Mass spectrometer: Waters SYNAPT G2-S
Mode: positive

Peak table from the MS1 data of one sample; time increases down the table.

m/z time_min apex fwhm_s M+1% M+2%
273.890 0.29 6.8e2 28 - -
309.176 0.43 3.9e2 16 - -
100.076 0.62 1.9e3 29 - -
241.130 0.62 1.9e3 24 - -
332.095 0.76 1.8e3 24 - -
128.071 0.76 1.3e3 32 - -
174.886 0.76 1.1e3 24 - -
245.079 0.76 6.2e2 28 - -
255.095 0.85 2.1e3 20 - -
173.056 0.85 2.0e3 25 - -
204.085 0.85 1.9e3 20 - -
158.912 0.85 1.7e3 17 - -
262.888 0.85 1.7e3 17 - -
341.105 0.85 1.7e3 13 - -
169.061 0.85 1.5e3 20 - -
224.067 0.90 1.9e3 17 - -
346.123 0.90 1.7e3 12 - -
241.080 0.90 1.1e3 20 - -
155.045 0.90 1.0e3 20 - -
190.119 0.90 1.0e3 20 - -
354.128 0.90 9.1e2 15 - -
444.988 0.98 2.1e3 15 - -
110.035 0.98 1.9e3 23 - -
121.040 0.98 1.9e3 15 - -
273.975 0.98 1.7e3 15 - -
469.102 0.98 1.7e3 15 - -
230.081 0.98 1.4e3 20 - -
481.936 0.98 1.3e3 15 - -
302.085 0.98 1.3e3 15 - -
349.138 0.98 1.3e3 15 - -
250.038 0.98 1.3e3 15 - -
303.986 0.98 1.2e3 20 - -
261.988 0.98 1.2e3 20 - -
353.084 0.98 1.1e3 23 - -
228.085 0.98 1.1e3 28 - -
199.960 0.98 7.7e2 16 - -
101.977 0.98 7.5e2 16 - -
224.053 0.98 7.4e2 16 - -
223.938 0.98 7.3e2 15 - -
188.128 0.98 4.4e2 28 - -
182.067 1.04 2.3e3 20 - -
158.093 1.04 1.8e3 20 - -
197.006 1.04 1.8e3 20 - -
157.013 1.04 1.8e3 20 - -
230.981 1.04 1.5e3 16 - -
199.109 1.04 1.2e3 20 - -
230.102 1.04 1.2e3 25 - -
124.992 1.04 1.0e3 20 - -
156.065 1.04 8.2e2 32 - -
145.966 1.04 7.7e2 16 - -
227.102 1.04 7.5e2 23 - -
331.128 1.04 7.4e2 15 - -
230.114 1.04 5.8e2 20 - -
171.150 1.04 5.3e2 48 - -
149.046 1.10 2.0e3 28 - -
181.097 1.10 1.6e3 25 - -
230.139 1.10 1.5e3 16 - -
220.119 1.10 1.1e3 33 - -
261.093 1.10 1.0e3 23 - -
211.107 1.10 1.0e3 28 - -
101.060 1.10 9.7e2 32 - -
311.074 1.10 8.3e2 20 - -
375.189 1.10 3.7e2 35 - -
199.021 1.18 2.1e3 31 - -
198.074 1.18 1.6e3 16 - -
213.123 1.18 1.1e3 20 - -
271.141 1.18 1.0e3 21 - -
267.077 1.18 9.4e2 16 - -
184.097 1.18 9.4e2 23 - -
269.111 1.18 9.3e2 32 - -
134.026 1.18 3.4e2 28 - -
253.116 1.23 2.4e3 21 - -
221.064 1.23 1.3e3 13 - -
309.000 1.23 8.3e2 16 - -
281.073 1.23 7.9e2 20 - -
280.094 1.23 6.7e2 48 - -
197.056 1.23 6.4e2 12 - -
193.930 1.23 6.3e2 40 - -
126.972 1.23 5.6e2 40 - -
276.180 1.23 4.4e2 20 - -
139.989 1.23 4.0e2 31 - -
197.077 1.23 3.9e2 16 - -
166.960 1.23 3.5e2 20 - -
158.961 1.23 3.2e2 31 - -
136.922 1.23 3.0e2 16 - -
142.123 1.31 2.4e3 23 - -
196.060 1.31 1.3e3 33 - -
365.173 1.31 1.2e3 16 - -
260.057 1.31 8.6e2 36 - -
269.159 1.31 4.8e2 25 - -
115.040 1.31 4.1e2 25 - -
309.180 1.31 3.6e2 28 - -
190.017 1.37 2.3e3 12 - -
173.044 1.37 2.1e3 16 - -
196.097 1.37 2.1e3 16 - -
217.017 1.37 2.0e3 16 - -
176.068 1.37 1.6e3 16 - -
185.042 1.37 1.5e3 20 - -
273.058 1.37 1.4e3 31 - -
229.032 1.37 1.3e3 31 - -
